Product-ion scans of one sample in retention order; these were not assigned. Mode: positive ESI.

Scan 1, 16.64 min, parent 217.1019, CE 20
strong (>30%): 217.103
medium (5-30%): 42.397 48.427 59.339 66.315 95.461 116.686 164.777 179.287

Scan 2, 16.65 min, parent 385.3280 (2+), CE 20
strong (>30%): 264.266 184.069 45.033 139.144 187.002
medium (5-30%): 98.984 60.045 121.102 150.045 54.294 55.764 60.715 79.403 84.632 96.249 105.643 127.634 177.473 179.001 283.842 312.032 323.683 353.047 366.401 374.727 406.483 452.839 595.569 745.824

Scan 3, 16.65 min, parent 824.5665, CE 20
strong (>30%): 184.071
medium (5-30%): 808.577 824.573 822.529 641.502 146.980 642.501 809.576 639.488 780.538 162.953 260.939 624.496 640.591 804.151 822.639 627.505 809.641 747.473 806.562 181.025 765.500 79.054 593.549 749.508 263.231 623.487 767.500 597.471 617.500
weak (<5%): 86.096 401.151 577.516

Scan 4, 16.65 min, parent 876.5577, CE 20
strong (>30%): 146.981 808.563 806.559 623.491 184.070 809.631 625.505 876.562 597.483 626.577 754.521 780.540 873.375 626.504 748.488 603.530 184.083 701.381 363.151 265.957 752.510
medium (5-30%): 776.570 575.497 807.573 874.573 749.492 604.520 747.499 750.506 624.461 626.524 750.636 809.575 840.500 874.596 648.565

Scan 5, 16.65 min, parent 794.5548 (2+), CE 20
strong (>30%): 184.071 780.538 806.557 146.979
medium (5-30%): 781.548 796.517 808.565 782.550 807.557 597.480 783.557 809.574 792.579 109.098 86.094 749.496 185.075 623.489 758.562 784.570 114.136 624.493 796.646 797.515 596.512 747.497 601.512 774.581 796.564 796.617 626.503 721.472 737.427 147.011 622.478 95.084

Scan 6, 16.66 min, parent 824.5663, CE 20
strong (>30%): 184.071 641.506 824.565
medium (5-30%): 642.508 822.523 808.571 146.980 780.541 822.546 822.642 162.954 807.558 86.095 751.566 806.556 764.590 288.271 643.506 599.492 623.494 655.549 131.066 625.509 752.561 575.488 813.682 601.513 810.636 469.264 635.498 758.566 576.496 603.520 638.569
weak (<5%): 486.181 657.517

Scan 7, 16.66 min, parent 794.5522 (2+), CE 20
strong (>30%): 184.071 780.546 146.980 781.546 796.515
medium (5-30%): 782.547 806.557 809.578 796.568 808.566 807.561 598.483 747.485 783.553 124.997 575.494 576.499 597.475 185.074 834.577 794.554 624.505 810.644 797.520 603.528 109.099 601.514 721.466 804.537 810.577 782.625 832.567 749.491 809.637 71.071 723.471

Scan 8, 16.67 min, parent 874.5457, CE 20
strong (>30%): 874.540 184.071 808.563 623.490 625.505 747.487 760.570 809.570 806.557 722.473 783.578 848.520 807.586 309.277 146.980 359.922 749.551
medium (5-30%): 625.565 747.524 748.492 768.576 807.558 343.054 465.234 829.477 604.531 749.494 813.516 371.183 551.333 622.474 653.593 725.545 851.540 216.067 872.512

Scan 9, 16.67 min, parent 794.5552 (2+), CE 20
strong (>30%): 184.071 780.540 146.980 808.567 781.537 806.556
medium (5-30%): 796.512 601.517 782.553 147.982 597.479 807.558 626.575 758.565 623.492 575.495 796.615 598.483 783.566 57.069 797.524 811.655 809.568 810.578 624.493 721.464 149.001 611.552 808.626 43.054 109.098 625.507 690.477 747.481 785.559 749.552

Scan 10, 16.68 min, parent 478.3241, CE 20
strong (>30%): 189.014 290.174 337.271 379.991 60.050 290.191
medium (5-30%): 63.930 69.032 71.877 280.884 282.318 290.918 296.083 360.412 361.009 399.350

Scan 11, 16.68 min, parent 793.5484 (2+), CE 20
strong (>30%): 184.072 780.539 146.979 806.553 808.573
medium (5-30%): 782.556 807.563 796.518 781.537 597.476 722.476 86.096 623.489 575.497 804.535 737.445 810.573 599.490 603.524 797.214 602.516 791.567 625.504 721.464 786.590 584.578 783.564 785.577 135.115 598.482 626.582 796.570 465.229 624.492 811.595 267.266

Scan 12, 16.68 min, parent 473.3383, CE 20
strong (>30%): 473.339
medium (5-30%): 184.021 315.181
weak (<5%): 116.890 137.949 141.875 146.815 176.002 233.948 323.344 335.300 336.227 372.655 391.822 419.988 438.084 451.476

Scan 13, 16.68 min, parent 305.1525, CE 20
strong (>30%): 305.153 59.068 212.233 129.987 58.067
medium (5-30%): 244.220 44.117 47.842 65.183 71.331 91.294 95.306 96.855 106.980 132.611 135.011 143.301 159.907 207.010

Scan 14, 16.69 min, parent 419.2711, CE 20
strong (>30%): 419.271
medium (5-30%): 335.150 52.999 123.117 369.078
weak (<5%): 248.204 83.100 102.071 124.905 156.051 174.882 180.869 222.795 287.225 351.021

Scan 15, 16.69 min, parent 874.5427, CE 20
strong (>30%): 806.555 874.538 623.494 808.567 624.497 239.240 146.981 624.559 872.113
medium (5-30%): 759.563 651.582 485.167 626.513 285.999 575.497 519.387 749.499 272.127 599.465 692.528 780.545 809.591 761.564 851.545 790.570 872.527 723.472 778.596 542.487 621.482 781.547 625.511 304.088 652.590 760.558 811.582

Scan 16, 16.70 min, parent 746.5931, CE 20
strong (>30%): 184.070
medium (5-30%): 744.572 746.591 604.534 104.107 467.250 263.234 124.995 463.217 205.212 571.568 658.651 57.038
weak (<5%): 392.292 547.415 742.561 654.811 176.063 316.079 177.165 711.540 306.339 185.817 744.503 186.068 712.526 57.068 603.518 282.834 717.829 188.086 65.092 155.988 180.958 248.104 273.265

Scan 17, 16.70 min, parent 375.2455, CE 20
strong (>30%): 375.245
weak (<5%): 296.116 319.149 262.256 261.716 135.040 107.897 183.891 199.167 260.023 282.208 303.353 329.135 332.090 348.223

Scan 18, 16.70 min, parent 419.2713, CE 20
strong (>30%): 419.271
medium (5-30%): 153.005 155.010 126.982 154.969 40.961
weak (<5%): 112.986 68.088 94.943 244.134 340.825 366.314

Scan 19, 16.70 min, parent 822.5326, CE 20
strong (>30%): 822.533 641.504 652.593 765.497 184.070 146.980 623.501 763.483 762.572 640.590 807.560 781.540 86.098 820.565 810.595
medium (5-30%): 121.100 241.988 109.098 764.456 809.578 811.638 808.574 602.520 639.591 750.567 642.502 820.615 40.960 340.288 135.002 638.612 820.538

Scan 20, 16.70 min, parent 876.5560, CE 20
strong (>30%): 184.071 146.978 808.560 874.545 624.495 780.545 623.492 552.305 341.301
medium (5-30%): 267.265 654.937 806.558 465.234 606.536 875.012 876.563 749.514 751.497 672.334 781.541 807.557 774.570 809.794 404.030 575.497 598.485 288.145 623.569 426.254 776.498 787.590 615.487 625.495 833.634 747.481 816.496

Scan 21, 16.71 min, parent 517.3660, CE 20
strong (>30%): 517.363
medium (5-30%): 509.338 439.207
weak (<5%): 45.058 133.946 215.070 247.258 267.867 311.777 376.345

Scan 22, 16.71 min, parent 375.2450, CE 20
strong (>30%): 375.244
medium (5-30%): 46.994
weak (<5%): 296.118 57.011 57.077 68.005 85.933 263.298 355.772

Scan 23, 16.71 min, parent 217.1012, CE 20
strong (>30%): 44.048 217.102
medium (5-30%): 79.093 127.067 177.905

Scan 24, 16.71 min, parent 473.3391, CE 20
strong (>30%): 473.338
medium (5-30%): 258.191 378.093 142.938
weak (<5%): 157.863 224.073 264.176 289.232 352.365 369.733 428.889

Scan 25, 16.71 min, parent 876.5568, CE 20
strong (>30%): 146.980 874.542 807.563 808.570 876.553
medium (5-30%): 721.472 875.040 783.484 874.587 623.485 626.514 747.476 809.644 53.038 625.500 584.525 806.564 624.559 691.497 624.496 289.286 603.534 184.073 747.458 695.681 780.607 626.586 783.556 784.554 748.484 815.509 747.539 749.501 849.536 780.540 186.076

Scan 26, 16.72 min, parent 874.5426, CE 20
strong (>30%): 184.069 146.979 806.558 874.542 624.491 623.491 86.095
medium (5-30%): 807.557 815.501 187.144 808.562 692.520 203.105 626.119 603.531 326.002 625.513 842.575 748.465 121.099 266.972 736.539 872.547 749.507 781.536 748.553 810.659 868.526 624.571 455.284 747.472 749.373 840.509 602.513 691.510 727.338

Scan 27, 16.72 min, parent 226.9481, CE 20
strong (>30%): 57.067 46.064
medium (5-30%): 100.154 42.608 47.484 51.123 59.945 63.382 69.140 107.925 112.153 148.971 195.634 203.088 216.122

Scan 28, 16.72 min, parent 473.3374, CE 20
strong (>30%): 473.338
medium (5-30%): 315.273
weak (<5%): 432.020 57.077 166.201 266.198 296.781 322.208 336.354 353.661 363.785 407.970

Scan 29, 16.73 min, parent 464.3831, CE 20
strong (>30%): 464.383
medium (5-30%): 62.981 405.088 199.093
weak (<5%): 365.094 326.999 387.086 385.288 279.852 54.052 162.195 202.826 217.780 225.941 271.916 320.383

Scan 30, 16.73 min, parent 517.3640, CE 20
strong (>30%): 517.365
medium (5-30%): 81.069 359.210 280.186
weak (<5%): 361.941 50.059 121.114 126.147 185.125 215.185 276.714 317.918 388.262

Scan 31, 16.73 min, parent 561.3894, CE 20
strong (>30%): 561.389
medium (5-30%): 281.289 195.095 426.400 246.854
weak (<5%): 363.243 45.956 136.065 161.885 217.011 289.061 470.501 475.861 509.345 509.480

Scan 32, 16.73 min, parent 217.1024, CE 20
strong (>30%): 70.064
medium (5-30%): 56.947 78.906 113.097 116.075 119.930 128.944

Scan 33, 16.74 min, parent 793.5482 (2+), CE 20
strong (>30%): 184.071 780.541 146.979 781.541 806.556 796.515
medium (5-30%): 782.562 807.562 808.572 623.495 625.504 784.577 185.074 575.492 125.000 597.477 809.578 795.592 796.573 601.510 809.638 758.569 589.511 602.516 95.083 162.952 649.505 265.249 425.239 757.551 443.247 576.504 835.618 186.074 627.509 279.175

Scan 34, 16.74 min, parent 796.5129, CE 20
strong (>30%): 184.071 796.515
medium (5-30%): 780.544 146.980 782.553 781.545 162.954 599.485 786.587 575.487 185.075 750.568 652.595 543.479 603.527 794.575 576.498 597.480 147.982 758.562 623.496
weak (<5%): 784.568 625.510 179.142 794.604 97.098 105.603 739.452 760.575 569.408 624.499 459.415 124.997

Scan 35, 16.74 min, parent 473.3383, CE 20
strong (>30%): 473.336
medium (5-30%): 142.937 55.018 90.975 386.719
weak (<5%): 419.165 47.912 92.065 172.110 207.237 329.705 335.000 355.141 408.444 422.895 463.774

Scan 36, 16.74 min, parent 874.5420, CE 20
strong (>30%): 623.490 184.070 146.979 808.575 625.503 874.536 749.498 807.559 467.033 90.976 806.521 809.635 809.571 623.511 835.656 872.563 309.967 443.245 750.496 261.178 624.494 653.597 737.383 747.485 776.571
medium (5-30%): 760.572 437.214 491.240 654.607 750.571 604.525 750.532 752.574 872.611 622.478 599.492

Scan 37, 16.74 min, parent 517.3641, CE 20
strong (>30%): 517.363
medium (5-30%): 258.181 498.479 149.129 41.038 323.942 515.385
weak (<5%): 343.258 55.051 111.051 223.246 266.798 267.148 360.388 383.784 443.278 443.384 475.861 507.984

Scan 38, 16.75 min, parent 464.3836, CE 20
strong (>30%): 464.383
medium (5-30%): 81.018 379.167 364.751 184.070
weak (<5%): 127.040 459.212 285.096 129.067 387.073 366.093 81.936 83.117 121.036 215.098 231.106 238.174 277.297 364.439 377.932 403.043 407.701 422.113 433.501

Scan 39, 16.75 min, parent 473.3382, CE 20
strong (>30%): 473.338
medium (5-30%): 123.079 172.094 305.154 161.937 268.053
weak (<5%): 388.131 431.709 57.909 177.055 194.251 264.301 313.739 328.770 360.024 421.732 440.166 450.935 470.197

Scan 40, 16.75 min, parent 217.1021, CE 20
strong (>30%): 217.103 103.054 156.066
medium (5-30%): 58.065 89.088

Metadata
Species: Homo sapiens
Mass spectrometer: Bruker TIMS tof MS
Material: urine
Extract: FASP filtrate
Sample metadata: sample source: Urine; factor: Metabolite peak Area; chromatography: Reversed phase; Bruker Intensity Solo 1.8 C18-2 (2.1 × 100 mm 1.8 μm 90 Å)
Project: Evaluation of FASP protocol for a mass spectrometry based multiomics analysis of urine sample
